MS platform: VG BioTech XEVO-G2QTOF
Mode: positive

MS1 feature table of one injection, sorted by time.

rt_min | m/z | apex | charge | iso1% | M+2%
5.69 | 620.308 | 1.7e2 | - | - | -
5.69 | 455.275 | 1.7e2 | - | - | -
5.71 | 153.126 | 2.0e2 | - | - | -
5.71 | 130.051 | 1.4e2 | - | - | -
5.73 | 279.649 | 3.0e2 | - | - | -
5.73 | 495.205 | 2.7e2 | - | - | -
5.73 | 634.315 | 2.2e2 | - | - | -
5.74 | 450.237 | 3.7e2 | - | - | -
5.74 | 465.204 | 3.5e2 | - | - | -
5.74 | 541.214 | 2.9e2 | - | - | -
5.74 | 524.266 | 2.0e2 | - | - | -
5.74 | 183.140 | 1.4e2 | - | - | -
5.77 | 523.214 | 4.0e2 | - | - | -
5.77 | 640.201 | 3.7e2 | - | - | -
5.77 | 579.189 | 3.4e2 | - | - | -
5.77 | 379.331 | 2.4e2 | - | - | -
5.77 | 377.324 | 1.8e2 | - | - | -
5.77 | 495.224 | 1.7e2 | - | - | -
5.77 | 451.254 | 1.5e2 | - | - | -
5.84 | 612.266 | 4.9e2 | - | - | -
5.84 | 630.274 | 4.6e2 | - | - | -
5.84 | 651.202 | 4.2e2 | - | - | -
5.84 | 1219.342 | 3.2e2 | - | - | -
5.84 | 355.103 | 2.1e2 | - | - | -
5.84 | 591.158 | 2.0e2 | 1 | 55 | -
5.84 | 135.114 | 1.7e2 | - | - | -
5.84 | 486.215 | 1.5e2 | - | - | -
5.84 | 195.137 | 1.3e2 | - | - | -
5.87 | 249.186 | 4.5e2 | - | - | -
5.87 | 219.174 | 2.3e2 | - | - | -
5.87 | 181.120 | 2.2e2 | - | - | -
5.87 | 221.191 | 2.2e2 | - | - | -
5.89 | 539.215 | 4.6e2 | 1 | 49 | -
5.89 | 633.288 | 2.4e2 | - | - | -
5.89 | 501.214 | 2.3e2 | - | - | -
5.89 | 543.271 | 2.0e2 | - | - | -
5.89 | 749.110 | 1.8e2 | - | - | -
5.89 | 121.102 | 1.6e2 | - | - | -
5.89 | 209.153 | 1.6e2 | - | - | -
5.89 | 188.958 | 1.4e2 | - | - | -
5.93 | 643.387 | 5.4e2 | - | - | -
5.93 | 891.440 | 4.7e2 | - | - | -
5.93 | 201.166 | 3.0e2 | - | - | -
5.93 | 525.267 | 2.4e2 | - | - | -
5.93 | 277.214 | 1.9e2 | - | - | -
5.93 | 748.138 | 1.8e2 | - | - | -
5.93 | 747.152 | 1.8e2 | - | - | -
5.93 | 580.238 | 1.7e2 | - | - | -
5.93 | 164.037 | 1.7e2 | - | - | -
5.93 | 745.128 | 1.5e2 | - | - | -
5.95 | 661.387 | 2.4e2 | - | - | -
5.95 | 147.927 | 1.5e2 | - | - | -
5.95 | 109.100 | 1.4e2 | - | - | -
5.96 | 909.447 | 4.7e2 | - | - | -
5.96 | 203.178 | 2.9e2 | - | - | -
5.96 | 644.234 | 1.4e2 | - | - | -
5.97 | 911.440 | 1.3e2 | - | - | -
5.98 | 293.210 | 1.5e2 | - | - | -
5.98 | 355.108 | 1.3e2 | - | - | -
5.99 | 128.952 | 1.3e2 | - | - | -
6.00 | 493.191 | 2.4e2 | - | - | -
6.02 | 565.220 | 2.3e2 | - | - | -
6.02 | 625.163 | 2.0e2 | - | - | -
6.03 | 133.103 | 2.5e2 | - | - | -
6.03 | 646.400 | 2.1e2 | - | - | -
6.03 | 526.205 | 2.0e2 | - | - | -
6.03 | 558.240 | 1.9e2 | - | - | -
6.03 | 127.036 | 1.8e2 | - | - | -
6.03 | 223.170 | 1.2e2 | - | - | -
6.04 | 287.231 | 5.0e2 | - | - | -
6.04 | 193.123 | 4.6e2 | - | - | -
6.04 | 397.351 | 3.5e2 | - | - | -
6.04 | 231.052 | 2.7e2 | - | - | -
6.04 | 550.195 | 2.3e2 | - | - | -
6.04 | 441.148 | 1.5e2 | - | - | -
6.04 | 169.978 | 1.5e2 | - | - | -
6.04 | 161.132 | 1.4e2 | - | - | -
6.07 | 606.230 | 3.1e2 | 1 | 43 | -
6.07 | 1082.598 | 1.5e2 | - | - | -
6.07 | 526.223 | 1.3e2 | - | - | -
6.07 | 127.041 | 2.5e2 | - | - | -
6.07 | 158.001 | 1.5e2 | - | - | -
6.08 | 158.960 | 5.4e2 | - | - | -
6.08 | 503.219 | 3.3e2 | - | - | -
6.08 | 513.217 | 2.9e2 | - | - | -
6.08 | 603.348 | 2.3e2 | - | - | -
6.08 | 640.214 | 2.1e2 | - | - | -
6.09 | 629.276 | 1.8e2 | - | - | -
6.09 | 547.205 | 1.7e2 | - | - | -
6.09 | 641.236 | 1.6e2 | - | - | -
6.09 | 564.174 | 1.5e2 | - | - | -
6.09 | 423.282 | 4.3e2 | - | - | -
6.09 | 625.216 | 3.5e2 | - | - | -
6.09 | 130.967 | 2.1e2 | - | - | -
6.09 | 528.194 | 1.6e2 | - | - | -
6.09 | 525.208 | 1.3e2 | - | - | -
6.10 | 557.225 | 5.0e2 | - | - | -
6.10 | 495.203 | 3.2e2 | - | - | -
6.10 | 558.273 | 2.0e2 | - | - | -
6.10 | 595.173 | 2.0e2 | - | - | -
6.10 | 635.293 | 1.9e2 | - | - | -
6.11 | 557.214 | 3.8e2 | 1 | 43 | -
6.11 | 616.296 | 2.5e2 | - | - | -
6.11 | 355.103 | 2.0e2 | - | - | -
6.11 | 465.235 | 1.9e2 | - | - | -
6.11 | 581.209 | 1.8e2 | - | - | -
6.11 | 224.163 | 1.6e2 | - | - | -
6.12 | 521.193 | 5.1e2 | 1 | 43 | -
6.12 | 521.215 | 2.6e2 | - | - | -
6.12 | 139.987 | 1.5e2 | - | - | -
6.12 | 612.263 | 1.2e2 | - | - | -
6.12 | 574.267 | 1.5e2 | - | - | -
6.13 | 574.254 | 3.0e2 | 1 | 57 | -
6.13 | 650.305 | 2.8e2 | - | - | -
6.13 | 574.232 | 1.9e2 | - | - | -
6.13 | 640.243 | 1.9e2 | - | - | -
6.13 | 1082.464 | 1.4e2 | - | - | -
6.13 | 592.296 | 1.4e2 | - | - | -
6.14 | 449.114 | 2.7e2 | - | - | -
6.14 | 617.291 | 1.7e2 | - | - | -
6.14 | 510.200 | 1.6e2 | - | - | -
6.14 | 449.107 | 4.2e2 | - | - | -
6.14 | 483.244 | 3.2e2 | - | - | -
6.14 | 110.018 | 2.6e2 | - | - | -
6.14 | 522.189 | 1.5e2 | - | - | -
6.15 | 538.224 | 1.9e2 | - | - | -
6.15 | 609.266 | 1.8e2 | - | - | -
6.15 | 295.224 | 1.6e2 | - | - | -
6.15 | 163.038 | 3.9e2 | - | - | -
6.15 | 561.288 | 3.0e2 | - | - | -
6.15 | 184.985 | 2.7e2 | - | - | -
6.15 | 527.199 | 2.5e2 | - | - | -
6.15 | 625.257 | 1.7e2 | - | - | -
6.15 | 188.956 | 1.3e2 | - | - | -
6.15 | 453.265 | 4.2e2 | - | - | -
6.15 | 317.212 | 4.0e2 | - | - | -
6.15 | 553.187 | 3.7e2 | - | - | -
6.15 | 400.359 | 3.0e2 | - | - | -
6.15 | 625.206 | 2.9e2 | - | - | -
6.15 | 648.215 | 2.0e2 | 1 | 52 | -
6.15 | 610.154 | 1.7e2 | - | - | -
6.16 | 560.293 | 3.8e2 | - | - | -
6.16 | 553.202 | 2.4e2 | - | - | -
6.16 | 585.174 | 2.0e2 | - | - | -
6.16 | 169.123 | 1.9e2 | - | - | -
6.16 | 169.974 | 1.9e2 | - | - | -
6.16 | 201.164 | 1.2e2 | - | - | -
6.16 | 182.984 | 1.4e2 | - | - | -
6.16 | 516.235 | 1.3e2 | - | - | -
6.17 | 459.305 | 4.8e2 | - | - | -
6.17 | 454.271 | 1.7e2 | - | - | -
6.17 | 636.314 | 1.5e2 | - | - | -
6.17 | 616.295 | 4.7e2 | - | - | -
6.17 | 603.192 | 2.4e2 | - | - | -
6.17 | 533.248 | 2.3e2 | - | - | -
6.17 | 184.982 | 1.9e2 | - | - | -
6.17 | 459.317 | 1.8e2 | - | - | -
6.17 | 629.265 | 1.8e2 | - | - | -
6.17 | 525.218 | 1.5e2 | - | - | -
6.17 | 288.240 | 1.4e2 | - | - | -
6.17 | 483.194 | 1.3e2 | - | - | -
6.17 | 147.932 | 1.3e2 | - | - | -
6.18 | 512.184 | 1.9e2 | - | - | -
6.18 | 311.235 | 1.7e2 | - | - | -
6.18 | 481.184 | 1.6e2 | - | - | -
6.18 | 424.298 | 1.6e2 | - | - | -
6.18 | 239.164 | 1.4e2 | - | - | -
6.18 | 441.299 | 4.9e2 | - | - | -
6.18 | 405.272 | 2.2e2 | - | - | -
6.18 | 585.194 | 2.2e2 | - | - | -
6.18 | 177.056 | 1.7e2 | - | - | -
6.18 | 89.505 | 1.5e2 | - | - | -
6.18 | 135.115 | 1.5e2 | - | - | -
6.19 | 560.284 | 4.4e2 | - | - | -
6.19 | 639.163 | 4.0e2 | - | - | -
6.19 | 423.287 | 3.9e2 | - | - | -
6.19 | 628.262 | 2.9e2 | - | - | -
6.19 | 467.242 | 2.5e2 | - | - | -
6.19 | 493.186 | 2.4e2 | - | - | -
6.19 | 635.317 | 2.2e2 | - | - | -
6.19 | 449.101 | 1.8e2 | - | - | -
6.19 | 405.288 | 1.8e2 | - | - | -
6.19 | 546.222 | 1.2e2 | - | - | -
6.19 | 465.221 | 3.5e2 | - | - | -
6.19 | 130.964 | 1.7e2 | - | - | -
6.19 | 690.236 | 1.7e2 | - | - | -
6.19 | 567.163 | 1.6e2 | - | - | -
6.19 | 493.178 | 1.5e2 | - | - | -
6.19 | 689.241 | 1.3e2 | - | - | -
6.19 | 469.254 | 1.3e2 | - | - | -
6.22 | 650.302 | 5.7e2 | 1 | 22 | -
6.22 | 559.212 | 4.1e2 | - | - | -
6.22 | 465.231 | 3.6e2 | - | - | -
6.22 | 301.217 | 2.5e2 | - | - | -
6.22 | 537.210 | 2.0e2 | - | - | -
6.22 | 133.098 | 1.7e2 | - | - | -
6.22 | 635.296 | 1.4e2 | - | - | -
6.22 | 182.987 | 1.2e2 | - | - | -
6.22 | 616.268 | 1.8e2 | - | - | -
6.23 | 620.320 | 2.1e2 | - | - | -
6.23 | 523.187 | 1.5e2 | - | - | -
6.24 | 1349.481 | 1.8e2 | - | - | -
6.24 | 678.241 | 1.7e2 | - | - | -
6.24 | 650.311 | 4.1e2 | - | - | -
6.24 | 1349.435 | 1.4e2 | - | - | -
6.24 | 164.041 | 1.2e2 | - | - | -
6.25 | 287.237 | 5.6e2 | - | - | -
6.25 | 713.189 | 4.5e2 | - | - | -
6.25 | 386.088 | 3.3e2 | - | - | -
6.25 | 406.604 | 2.8e2 | - | - | -
6.25 | 483.236 | 2.3e2 | - | - | -
6.25 | 387.091 | 2.0e2 | - | - | -
6.25 | 377.104 | 1.6e2 | - | - | -
6.25 | 269.226 | 3.7e2 | - | - | -
6.25 | 379.332 | 1.8e2 | - | - | -
6.26 | 646.261 | 2.4e2 | - | - | -
6.26 | 169.975 | 2.3e2 | - | - | -
6.26 | 186.955 | 1.8e2 | - | - | -
6.26 | 449.107 | 3.2e2 | - | - | -
6.26 | 646.272 | 2.2e2 | - | - | -
6.26 | 163.044 | 2.1e2 | - | - | -
6.26 | 609.271 | 1.8e2 | - | - | -
6.26 | 622.200 | 1.8e2 | - | - | -
6.26 | 718.270 | 1.2e2 | - | - | -
6.27 | 674.154 | 2.3e2 | - | - | -
6.27 | 595.184 | 1.8e2 | - | - | -
6.27 | 647.279 | 1.8e2 | - | - | -
6.27 | 369.124 | 1.5e2 | - | - | -
6.27 | 727.145 | 1.4e2 | - | - | -
6.27 | 639.155 | 1.3e2 | - | - | -
6.28 | 609.170 | 2.2e2 | 1 | 31 | -
6.28 | 483.252 | 1.7e2 | - | - | -
6.28 | 594.249 | 2.8e2 | - | - | -
6.28 | 600.294 | 1.9e2 | - | - | -
6.28 | 618.288 | 1.3e2 | - | - | -
6.29 | 617.289 | 1.4e2 | - | - | -
6.30 | 293.212 | 2.9e2 | - | - | -
6.30 | 158.007 | 2.0e2 | - | - | -
6.30 | 609.157 | 1.4e2 | - | - | -
6.31 | 441.294 | 3.9e2 | - | - | -
6.31 | 618.322 | 1.6e2 | - | - | -
6.32 | 623.197 | 3.8e2 | - | - | -
6.32 | 689.356 | 2.6e2 | 1 | 43 | -
6.32 | 442.312 | 2.5e2 | - | - | -
6.32 | 648.212 | 2.5e2 | - | - | -
6.32 | 423.275 | 2.4e2 | - | - | -
6.32 | 571.244 | 1.4e2 | - | - | -
6.32 | 622.192 | 1.2e2 | - | - | -
6.33 | 634.304 | 5.3e2 | - | - | -
6.33 | 566.159 | 4.4e2 | - | - | -
6.33 | 303.568 | 2.8e2 | - | - | -
6.33 | 526.208 | 1.6e2 | - | - | -
6.33 | 151.114 | 1.3e2 | - | - | -
6.36 | 393.354 | 3.6e2 | - | - | -
6.36 | 449.115 | 3.0e2 | - | - | -
6.36 | 133.100 | 2.2e2 | - | - | -
6.36 | 635.319 | 1.9e2 | - | - | -
6.36 | 102.034 | 1.5e2 | - | - | -
6.36 | 583.253 | 1.2e2 | - | - | -
6.36 | 149.131 | 1.2e2 | - | - | -
6.36 | 579.192 | 1.2e2 | - | - | -
6.37 | 652.259 | 3.4e2 | - | - | -
6.37 | 512.189 | 1.4e2 | - | - | -
6.38 | 482.226 | 3.5e2 | - | - | -
6.38 | 153.126 | 3.3e2 | - | - | -
6.38 | 623.207 | 2.6e2 | - | - | -
6.38 | 603.190 | 1.8e2 | - | - | -
6.38 | 224.167 | 1.8e2 | - | - | -
6.38 | 463.208 | 1.7e2 | - | - | -
6.38 | 500.233 | 1.6e2 | - | - | -
6.38 | 135.118 | 1.6e2 | - | - | -
6.38 | 158.002 | 1.4e2 | - | - | -
6.38 | 517.271 | 3.1e2 | - | - | -
6.38 | 652.272 | 2.5e2 | - | - | -
6.38 | 455.174 | 2.4e2 | - | - | -
6.38 | 473.183 | 1.7e2 | - | - | -
6.38 | 183.136 | 1.3e2 | - | - | -
6.39 | 707.352 | 3.8e2 | - | - | -
6.39 | 500.275 | 2.5e2 | - | - | -
6.39 | 111.523 | 1.4e2 | - | - | -
6.39 | 529.310 | 1.2e2 | - | - | -
6.39 | 544.287 | 5.6e2 | 1 | 41 | -
6.39 | 169.976 | 2.4e2 | - | - | -
6.39 | 616.305 | 2.1e2 | - | - | -
6.39 | 526.273 | 1.5e2 | - | - | -
6.39 | 531.217 | 1.2e2 | - | - | -
6.40 | 459.311 | 3.4e2 | - | - | -
6.40 | 560.284 | 1.7e2 | - | - | -
6.40 | 517.243 | 1.3e2 | - | - | -
6.40 | 530.291 | 1.2e2 | - | - | -
6.40 | 499.226 | 3.4e2 | - | - | -
6.40 | 499.247 | 2.8e2 | - | - | -
6.40 | 184.987 | 2.0e2 | - | - | -
6.40 | 543.185 | 1.6e2 | - | - | -
6.40 | 128.951 | 1.3e2 | - | - | -
6.40 | 538.208 | 2.2e2 | - | - | -
6.40 | 501.261 | 2.1e2 | - | - | -
6.40 | 517.274 | 1.7e2 | - | - | -
6.41 | 241.217 | 3.4e2 | - | - | -
6.41 | 634.312 | 3.0e2 | - | - | -
6.41 | 447.222 | 2.0e2 | - | - | -
6.41 | 223.207 | 1.4e2 | - | - | -
6.42 | 224.163 | 1.8e2 | - | - | -
6.42 | 154.989 | 1.7e2 | - | - | -
6.42 | 635.308 | 1.7e2 | - | - | -
6.43 | 307.171 | 4.7e2 | - | - | -
6.43 | 125.059 | 3.1e2 | - | - | -
6.43 | 297.634 | 3.0e2 | - | - | -
6.43 | 529.297 | 2.6e2 | - | - | -
6.43 | 125.063 | 2.6e2 | - | - | -
6.43 | 655.260 | 2.3e2 | - | - | -
6.43 | 677.235 | 2.2e2 | - | - | -
6.43 | 528.313 | 1.7e2 | - | - | -
6.44 | 715.325 | 2.3e2 | - | - | -
6.44 | 110.018 | 2.2e2 | - | - | -
6.44 | 515.225 | 2.0e2 | - | - | -
6.45 | 626.249 | 3.1e2 | - | - | -
6.45 | 253.625 | 1.6e2 | - | - | -
6.46 | 517.225 | 3.0e2 | 1 | 55 | -
6.46 | 431.225 | 2.6e2 | - | - | -
6.46 | 457.187 | 2.3e2 | - | - | -
6.46 | 188.955 | 1.7e2 | - | - | -
6.46 | 470.193 | 1.5e2 | - | - | -
6.47 | 536.228 | 4.8e2 | - | - | -
6.47 | 709.386 | 3.7e2 | - | - | -
6.47 | 203.179 | 3.2e2 | - | - | -
6.47 | 527.197 | 2.2e2 | - | - | -
6.47 | 184.985 | 2.1e2 | - | - | -
6.47 | 147.933 | 1.3e2 | - | - | -
6.48 | 295.229 | 2.4e2 | - | - | -
6.48 | 555.235 | 1.2e2 | - | - | -
6.51 | 542.231 | 1.5e2 | - | - | -
6.51 | 425.298 | 1.9e2 | - | - | -
6.51 | 559.217 | 2.6e2 | - | - | -
6.51 | 443.319 | 2.3e2 | - | - | -
6.51 | 130.967 | 2.3e2 | - | - | -
6.51 | 169.976 | 2.0e2 | - | - | -
6.51 | 407.297 | 2.0e2 | - | - | -
6.51 | 171.994 | 1.6e2 | - | - | -
6.51 | 581.212 | 1.4e2 | - | - | -
6.51 | 133.103 | 1.4e2 | - | - | -
6.51 | 164.037 | 1.2e2 | - | - | -
6.52 | 153.126 | 2.9e2 | - | - | -
6.52 | 541.231 | 2.9e2 | - | - | -
6.52 | 355.103 | 2.5e2 | - | - | -
6.52 | 171.146 | 2.4e2 | - | - | -
6.52 | 223.171 | 1.8e2 | - | - | -
6.52 | 185.153 | 1.7e2 | - | - | -
6.52 | 655.290 | 1.6e2 | 1 | 49 | -
6.52 | 223.991 | 1.2e2 | - | - | -
6.52 | 566.217 | 2.2e2 | - | - | -
6.52 | 541.242 | 1.9e2 | - | - | -
6.52 | 523.224 | 1.6e2 | - | - | -
6.52 | 310.202 | 1.3e2 | - | - | -
6.52 | 523.208 | 2.1e2 | 1 | 24 | -
6.52 | 127.039 | 1.6e2 | - | - | -
6.52 | 558.237 | 1.3e2 | - | - | -
6.52 | 491.228 | 1.2e2 | - | - | -
6.53 | 449.330 | 3.1e2 | 1 | 34 | -
6.53 | 648.210 | 2.4e2 | - | - | -
6.53 | 184.990 | 1.8e2 | - | - | -
6.53 | 579.186 | 1.7e2 | - | - | -
6.53 | 147.928 | 1.7e2 | - | - | -
6.53 | 167.145 | 1.6e2 | - | - | -
6.53 | 275.198 | 1.4e2 | - | - | -
6.53 | 911.475 | 1.4e2 | - | - | -
6.53 | 449.101 | 2.5e2 | - | - | -
6.53 | 525.274 | 1.9e2 | 1 | 42 | -
6.53 | 90.501 | 1.2e2 | - | - | -
6.54 | 90.506 | 2.5e2 | - | - | -
6.54 | 566.207 | 1.9e2 | - | - | -
6.54 | 645.404 | 1.8e2 | - | - | -
6.54 | 541.221 | 1.7e2 | - | - | -
6.54 | 470.306 | 1.2e2 | - | - | -
6.54 | 303.232 | 2.4e2 | - | - | -
6.54 | 623.194 | 2.4e2 | - | - | -
6.54 | 139.988 | 2.1e2 | - | - | -
6.54 | 130.050 | 1.9e2 | - | - | -
6.54 | 397.350 | 1.7e2 | - | - | -
6.54 | 558.257 | 1.6e2 | - | - | -
6.54 | 655.270 | 1.6e2 | - | - | -
6.54 | 431.317 | 1.6e2 | - | - | -
6.54 | 398.348 | 1.2e2 | - | - | -
6.55 | 110.019 | 3.4e2 | - | - | -
6.55 | 190.959 | 1.7e2 | - | - | -
6.55 | 303.236 | 1.7e2 | - | - | -
6.55 | 167.140 | 1.5e2 | - | - | -
6.55 | 197.150 | 1.2e2 | - | - | -
6.55 | 621.324 | 1.8e2 | - | - | -
6.55 | 139.114 | 1.7e2 | - | - | -
6.55 | 94.045 | 1.5e2 | - | - | -
6.55 | 648.227 | 1.5e2 | - | - | -
6.55 | 149.135 | 1.3e2 | - | - | -
6.55 | 379.331 | 1.2e2 | - | - | -
6.55 | 169.977 | 1.6e2 | - | - | -
6.55 | 625.166 | 1.3e2 | - | - | -
6.55 | 253.177 | 1.2e2 | - | - | -
6.56 | 620.330 | 4.5e2 | - | - | -
6.56 | 623.208 | 1.5e2 | - | - | -
6.56 | 565.190 | 1.4e2 | - | - | -
